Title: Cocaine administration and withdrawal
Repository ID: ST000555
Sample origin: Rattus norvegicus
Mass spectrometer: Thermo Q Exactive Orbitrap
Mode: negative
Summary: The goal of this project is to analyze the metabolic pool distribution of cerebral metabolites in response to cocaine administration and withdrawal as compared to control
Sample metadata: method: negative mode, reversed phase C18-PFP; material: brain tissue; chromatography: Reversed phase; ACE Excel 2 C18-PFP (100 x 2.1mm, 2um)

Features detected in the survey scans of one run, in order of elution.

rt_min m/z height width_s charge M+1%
1.36 405.1 5.2e3 4 - -
1.37 398.2 2.1e4 2 1 23
1.37 582.3 8.8e3 2 1 33
1.37 491.3 6.4e3 3 1 43
1.37 407.2 5.5e3 2 - -
1.37 500.2 5.5e3 2 1 32
1.37 137.0 5.5e3 2 - -
1.37 656.3 2.8e4 2 1 26
1.37 370.2 1.6e4 1 1 17
1.37 273.2 1.5e4 2 - -
1.37 473.2 9.0e3 2 - -
1.38 883.7 2.8e4 2 - -
1.38 385.1 2.4e4 2 1 27
1.38 803.0 2.1e4 3 1 30
1.38 192.0 5.8e3 2 - -
1.38 379.2 5.3e3 2 - -
1.38 438.3 5.1e3 2 - -
1.39 802.6 1.2e4 2 1 53
1.39 930.2 8.2e3 2 - -
1.39 623.1 6.9e3 3 - -
1.39 707.2 5.2e3 5 - -
1.40 188.0 3.4e4 2 1 14
1.40 964.8 1.9e4 1 - -
1.40 581.2 1.2e4 3 - -
1.40 148.1 8.2e3 2 - -
1.40 957.6 6.8e3 3 1 74
1.40 224.1 5.9e3 2 - -
1.40 858.0 5.0e3 3 1 71
1.40 401.2 1.7e4 2 1 31
1.40 116.1 1.5e4 3 1 16
1.40 358.2 1.1e4 2 1 34
1.40 661.8 9.6e3 2 - -
1.41 274.1 2.4e4 2 1 18
1.42 503.8 1.8e4 2 1 23
1.42 225.2 1.7e4 2 - -
1.42 440.3 8.0e3 2 - -
1.43 472.2 1.1e4 2 - -
1.43 511.1 9.5e3 2 1 28
1.43 546.2 8.9e3 2 - -
1.43 296.2 7.5e3 3 1 21
1.43 235.2 6.9e3 2 - -
1.43 384.1 6.5e3 1 - -
1.43 578.3 6.3e3 3 - -
1.43 519.5 6.2e3 4 - -
1.43 191.1 5.2e3 3 - -
1.43 341.0 2.7e4 2 - -
1.43 495.2 1.8e4 2 1 43
1.43 149.0 1.5e4 2 1 18
1.43 313.1 8.3e3 2 - -
1.43 469.0 7.9e3 3 1 37
1.43 97.0 6.7e3 2 - -
1.43 482.0 6.6e3 2 - -
1.43 360.1 6.5e3 1 - -
1.43 200.1 6.4e3 2 - -
1.43 289.1 5.4e3 2 - -
1.44 486.3 2.1e4 3 - -
1.44 155.1 1.0e4 2 1 18
1.44 477.2 9.9e3 3 1 39
1.44 370.2 8.9e3 2 - -
1.44 197.1 7.9e3 7 - -
1.44 281.2 7.1e3 3 - -
1.44 412.1 5.3e3 2 1 28
1.44 460.1 5.3e3 5 - -
1.44 201.1 5.1e3 3 - -
1.45 381.2 3.1e4 2 1 31
1.45 553.1 1.4e4 2 - -
1.45 461.2 7.8e3 2 - -
1.45 404.1 7.3e3 2 - -
1.45 624.7 6.9e3 2 - -
1.45 417.2 6.5e3 2 - -
1.45 479.2 6.1e3 2 1 38
1.45 173.1 5.7e3 2 - -
1.45 238.1 5.2e3 2 - -
1.45 298.1 1.4e4 2 - -
1.45 723.0 1.0e4 2 - -
1.45 342.1 6.0e3 3 - -
1.45 228.2 5.8e3 3 - -
1.45 236.1 5.0e3 2 - -
1.46 146.1 1.6e4 2 1 13
1.46 88.1 1.1e4 2 - -
1.46 316.1 9.9e3 2 - -
1.46 791.1 7.8e3 3 - -
1.47 380.2 1.3e4 2 - -
1.47 116.1 1.2e4 2 - -
1.47 302.2 9.1e3 2 - -
1.47 459.3 6.4e3 1 - -
1.47 140.0 5.2e3 2 - -
1.47 435.1 5.1e3 3 - -
1.47 257.0 3.7e4 2 1 12
1.47 476.0 3.1e4 2 - -
1.47 371.1 7.4e3 3 1 36
1.47 231.2 6.8e3 2 - -
1.47 125.1 5.8e3 2 - -
1.48 160.0 2.5e4 2 - -
1.48 454.1 2.4e4 2 1 22
1.48 290.0 2.0e4 2 1 16
1.48 552.0 7.9e3 2 - -
1.48 389.1 7.5e3 3 - -
1.48 346.1 7.3e3 4 - -
1.48 391.1 6.6e3 2 - -
1.48 283.2 5.6e3 3 - -
1.48 839.0 5.1e3 2 - -
1.49 400.2 1.5e4 3 1 35
1.49 482.1 7.4e3 2 - -
1.49 769.0 5.7e3 2 - -
1.49 317.2 5.1e3 6 - -
1.50 236.1 1.7e4 2 1 18
1.50 224.1 1.1e4 2 - -
1.50 453.2 9.3e3 3 - -
1.50 394.1 8.5e3 2 - -
1.50 494.9 7.2e3 2 - -
1.50 272.1 7.0e3 2 - -
1.50 484.0 6.7e3 2 - -
1.51 243.2 2.7e4 2 - -
1.51 686.6 9.9e3 3 - -
1.51 981.3 3.4e4 2 - -
1.51 221.2 2.1e4 2 - -
1.51 465.2 1.9e4 2 - -
1.51 540.9 1.2e4 2 1 35
1.51 440.2 1.2e4 2 1 34
1.51 256.2 9.0e3 2 - -
1.51 244.2 8.2e3 2 - -
1.51 688.1 6.3e3 3 - -
1.52 167.1 2.0e4 2 1 18
1.52 350.1 2.0e4 5 1 27
1.52 628.9 1.1e4 1 1 41
1.52 289.1 9.7e3 2 - -
1.52 279.2 7.1e3 2 1 21
1.52 152.1 5.7e3 2 - -
1.53 700.1 1.1e4 4 - -
1.53 475.2 9.5e3 1 - -
1.53 301.1 7.3e3 3 - -
1.53 235.2 5.5e3 1 - -
1.54 302.1 1.4e4 3 - -
1.54 206.1 9.0e3 2 - -
1.55 274.1 2.2e4 2 - -
1.55 680.0 1.8e4 2 1 42
1.55 165.0 1.7e4 2 - -
1.55 259.2 1.2e4 2 - -
1.55 476.2 1.0e4 2 - -
1.55 389.1 8.2e3 2 - -
1.55 299.2 7.3e3 2 - -
1.55 612.2 5.8e3 3 1 35
1.55 257.1 2.5e4 2 1 28
1.55 567.1 2.0e4 2 - -
1.55 812.0 1.8e4 2 1 34
1.55 503.1 1.6e4 2 1 28
1.55 305.2 1.2e4 2 - -
1.55 228.1 9.4e3 2 - -
1.55 620.1 7.7e3 2 - -
1.55 908.6 7.4e3 4 - -
1.55 627.1 7.2e3 3 - -
1.55 756.0 6.4e3 2 - -
1.55 663.1 6.4e3 2 - -
1.55 665.2 5.5e3 2 1 50
1.55 214.1 5.3e3 2 - -
1.56 294.2 2.1e4 2 1 19
1.56 835.1 1.4e4 3 1 56
1.56 719.2 7.1e3 2 - -
1.56 444.2 6.9e3 2 - -
1.57 597.8 1.6e4 2 1 43
1.57 330.1 2.7e4 2 1 18
1.57 542.8 2.6e4 2 1 30
1.57 208.1 1.7e4 3 - -
1.57 293.1 1.1e4 2 - -
1.57 810.7 8.3e3 2 - -
1.57 557.2 6.8e3 3 - -
1.58 420.2 1.4e4 2 1 23
1.58 859.0 7.3e3 3 - -
1.58 865.9 7.1e3 3 - -
1.58 632.8 6.5e3 2 - -
1.58 634.0 6.2e3 2 - -
1.58 550.5 5.2e3 3 - -
1.58 244.1 5.2e3 2 - -
1.59 567.0 1.8e4 3 1 27
1.59 393.2 1.6e4 3 - -
1.59 229.0 1.4e4 2 - -
1.59 551.1 6.1e3 2 - -
1.59 264.2 5.7e3 3 1 26
1.59 712.5 5.2e3 3 - -
1.60 760.9 2.5e4 2 1 23
1.60 372.2 1.9e4 2 1 19
1.60 663.9 1.6e4 2 1 55
1.60 753.0 7.6e3 1 1 57
1.60 378.2 7.6e3 2 - -
1.60 656.0 6.7e3 3 1 49
1.60 652.8 6.4e3 5 1 36
1.60 478.1 6.2e3 2 - -
1.60 971.9 5.0e3 4 - -
1.60 369.1 3.1e4 2 1 21
1.60 592.2 6.1e3 2 1 36
1.60 364.2 5.2e3 3 - -
1.60 652.1 5.1e3 4 - -
1.61 694.9 3.2e4 2 1 31
1.61 978.7 1.4e4 2 1 35
1.61 662.9 1.1e4 2 - -
1.61 934.7 1.0e4 2 - -
1.61 946.0 8.5e3 4 1 74
1.61 870.0 7.0e3 3 1 37
1.61 288.2 6.3e3 2 - -
1.62 170.0 3.6e4 2 - -
1.62 259.2 2.3e4 2 - -
1.62 895.9 1.4e4 3 1 51
1.62 824.9 1.1e4 2 1 55
1.62 882.0 7.6e3 4 - -
1.63 316.1 1.8e4 2 - -
1.63 330.1 1.7e4 2 1 22
1.63 769.1 8.9e3 3 1 72
1.63 240.1 6.8e3 2 - -
1.63 315.2 6.6e3 3 - -
1.63 587.2 6.1e3 3 - -
1.64 383.2 2.3e4 2 1 23
1.64 435.1 1.6e4 4 - -
1.64 393.1 1.2e4 1 - -
1.64 228.0 1.0e4 2 - -
1.64 134.1 9.4e3 2 - -
1.64 187.1 6.6e3 2 - -
1.64 447.2 5.6e3 2 - -
1.64 251.2 1.3e4 2 - -
1.64 217.2 5.6e3 3 - -
1.64 256.2 5.6e3 4 - -
1.65 590.0 1.6e4 2 1 34
1.65 325.2 9.0e3 2 - -
1.65 454.1 8.8e3 2 - -
1.65 677.3 8.7e3 2 - -
1.65 419.2 7.0e3 2 1 31
1.65 245.1 6.4e3 2 - -
1.65 445.2 6.2e3 2 1 37
1.65 162.0 6.2e3 3 - -
1.66 158.1 2.6e4 2 1 10
1.66 255.2 1.6e4 4 - -
1.66 137.0 1.5e4 4 - -
1.66 436.2 8.9e3 2 - -
1.66 358.0 7.2e3 2 - -
1.66 542.2 7.0e3 2 - -
1.67 619.1 2.5e4 2 1 32
1.67 316.1 1.8e4 2 1 28
1.67 452.1 1.3e4 5 - -
1.67 442.1 9.8e3 2 1 29
1.67 333.2 5.3e3 3 - -
1.68 484.9 3.1e4 1 1 23
1.68 164.1 2.3e4 2 - -
1.68 549.0 1.6e4 2 1 29
1.68 437.2 7.9e3 2 - -
1.68 300.2 5.6e3 2 - -
1.68 764.1 5.3e3 4 - -
1.68 933.3 2.8e4 2 1 32
1.68 544.1 1.6e4 3 - -
1.68 434.1 1.1e4 6 - -
1.68 464.2 7.5e3 2 - -
1.68 350.2 6.7e3 3 1 34
1.68 421.0 5.8e3 3 1 41
1.69 475.2 1.2e4 2 - -
1.69 175.1 1.0e4 4 - -
1.69 269.1 9.9e3 2 - -
1.69 174.1 5.4e3 3 - -
1.69 470.1 5.4e3 2 1 31
1.69 466.2 5.2e3 9 - -
1.69 209.3 5.2e3 3 - -
1.70 250.0 3.3e4 2 - -
1.70 400.2 2.4e4 2 1 27
1.70 259.1 2.1e4 2 1 18
1.70 635.3 1.1e4 2 1 40
1.70 520.1 6.6e3 4 1 42
1.70 266.2 5.3e3 2 - -
1.70 417.2 5.2e3 3 - -
1.71 160.0 3.2e4 2 - -
1.71 227.1 2.9e4 2 1 12
1.71 541.9 1.1e4 2 1 41
1.71 395.1 6.3e3 2 - -
1.71 574.1 5.1e3 3 1 49
1.71 684.0 2.8e4 2 1 35
1.71 412.0 9.4e3 2 - -
1.71 268.1 6.3e3 3 - -
1.71 336.1 6.0e3 2 - -
1.71 629.1 5.2e3 3 - -
1.72 738.9 3.1e4 2 1 32
1.72 761.2 1.1e4 2 1 50
1.72 466.9 1.0e4 4 - -
1.73 238.1 2.4e4 2 1 28
1.73 495.8 8.3e3 2 - -
1.73 263.1 7.1e3 2 - -
1.73 244.1 7.0e3 3 - -
1.73 194.1 6.3e3 2 - -
1.74 257.1 2.7e4 2 - -
1.74 258.2 2.4e4 2 - -
1.74 124.9 2.0e4 2 - -
1.74 267.2 1.5e4 2 - -
1.74 256.2 1.2e4 4 - -
1.74 281.2 8.1e3 4 - -
1.74 190.0 7.4e3 1 - -
1.74 388.1 7.3e3 2 - -
1.74 854.2 6.9e3 6 - -
1.74 447.3 5.5e3 3 - -
1.74 499.1 5.2e3 4 - -
1.75 400.1 2.5e4 2 - -
1.75 454.3 9.9e3 3 - -
1.75 453.3 5.5e3 3 - -
1.75 821.0 7.6e3 3 - -
1.75 508.1 6.0e3 2 - -
1.75 217.1 5.1e3 4 - -
1.76 383.1 2.6e4 2 1 19
1.76 469.3 9.0e3 2 - -
1.76 362.2 7.0e3 2 - -
1.76 549.2 6.6e3 6 - -
1.76 696.2 5.2e3 4 - -
1.76 514.0 5.1e3 2 - -
1.77 131.0 2.2e4 2 - -
1.77 562.2 2.0e4 2 1 31
1.77 559.0 1.2e4 2 1 40
1.77 719.3 5.4e3 3 - -
1.78 267.1 1.7e4 2 - -
1.78 148.1 8.0e3 3 - -
1.79 313.1 2.7e4 2 - -
1.79 541.9 1.8e4 2 1 35
1.79 531.2 9.6e3 2 1 42
1.79 544.1 8.3e3 2 - -
1.79 187.1 6.8e3 2 - -
1.79 533.1 6.0e3 2 - -
1.79 689.6 5.5e3 3 - -
1.79 189.1 5.2e3 3 - -
1.79 300.4 5.0e3 4 - -
1.79 545.1 1.3e4 2 1 30
1.79 510.2 5.5e3 5 - -
1.79 335.1 5.4e3 2 - -
1.80 686.2 8.2e3 4 - -
1.80 352.1 7.1e3 2 - -
1.81 738.8 3.4e4 2 1 29
1.81 684.2 1.6e4 2 1 43
1.81 467.0 1.2e4 2 - -
1.81 661.0 1.1e4 3 - -
1.81 458.3 1.1e4 2 1 43
1.81 993.1 5.4e3 2 - -
1.82 130.1 3.0e4 2 - -
1.82 190.1 2.6e4 2 1 18
1.82 976.9 1.9e4 2 1 63
1.82 551.1 7.5e3 3 - -
1.82 899.4 6.5e3 3 - -
1.82 647.1 5.6e3 3 1 40
1.82 609.3 2.4e4 3 1 29
1.82 390.1 2.2e4 2 - -
1.82 901.0 2.0e4 2 1 86
1.82 395.2 1.7e4 1 1 22
1.82 593.3 1.6e4 2 1 29
1.82 922.2 8.6e3 2 1 42
1.82 916.3 8.6e3 2 - -
1.82 522.2 7.9e3 2 - -
1.82 705.0 7.2e3 2 1 60
1.82 732.1 5.9e3 3 - -
1.82 623.1 5.8e3 3 1 60
1.82 924.1 5.7e3 2 - -
1.82 940.0 5.6e3 5 1 32
1.82 836.8 5.3e3 3 1 80
1.84 419.2 1.3e4 3 - -
1.84 712.3 6.3e3 3 - -
1.85 153.1 1.0e4 2 1 14
1.85 444.2 8.4e3 2 - -
1.85 276.2 5.1e3 2 - -
1.85 240.0 2.8e4 2 - -
1.85 759.1 1.6e4 2 1 34
1.85 443.2 1.3e4 2 - -
1.85 187.1 9.1e3 2 - -
1.85 160.0 6.1e3 1 - -
1.86 436.3 3.6e4 3 1 16
1.86 593.0 2.2e4 2 1 27
1.86 341.1 1.2e4 2 - -
1.86 270.1 7.8e3 2 - -
1.86 615.3 6.7e3 2 1 35
1.86 386.2 5.9e3 2 - -
1.87 536.1 7.5e3 2 - -
1.88 541.7 1.1e4 3 - -
1.88 352.2 1.1e4 2 1 36
1.89 544.1 6.1e3 4 - -
1.89 381.3 5.5e3 2 - -
1.90 356.1 1.4e4 2 - -
1.90 241.0 8.3e3 2 - -
1.90 499.3 6.3e3 2 1 33
1.90 475.2 5.2e3 2 - -
1.90 125.0 5.2e3 4 - -
1.90 492.2 5.1e3 4 - -
1.91 526.3 1.1e4 2 1 37
1.91 622.4 7.5e3 3 - -
1.91 332.3 6.9e3 2 - -
1.91 602.2 5.3e3 3 - -
1.92 551.2 1.6e4 2 1 34
1.92 331.1 1.2e4 3 - -
1.92 239.0 7.7e3 2 - -
1.92 218.1 3.3e4 2 - -
1.92 521.2 2.2e4 2 1 21
1.92 231.2 1.9e4 2 1 19
1.92 215.1 1.7e4 2 - -
1.92 596.3 1.3e4 3 1 32
1.92 385.3 1.2e4 2 - -
1.92 523.2 1.1e4 3 - -
1.92 617.4 1.1e4 2 - -
1.92 364.1 8.5e3 2 - -
1.92 315.2 7.9e3 2 - -
1.92 990.1 7.1e3 3 - -
1.92 387.3 6.9e3 2 - -
1.92 444.2 6.4e3 2 - -
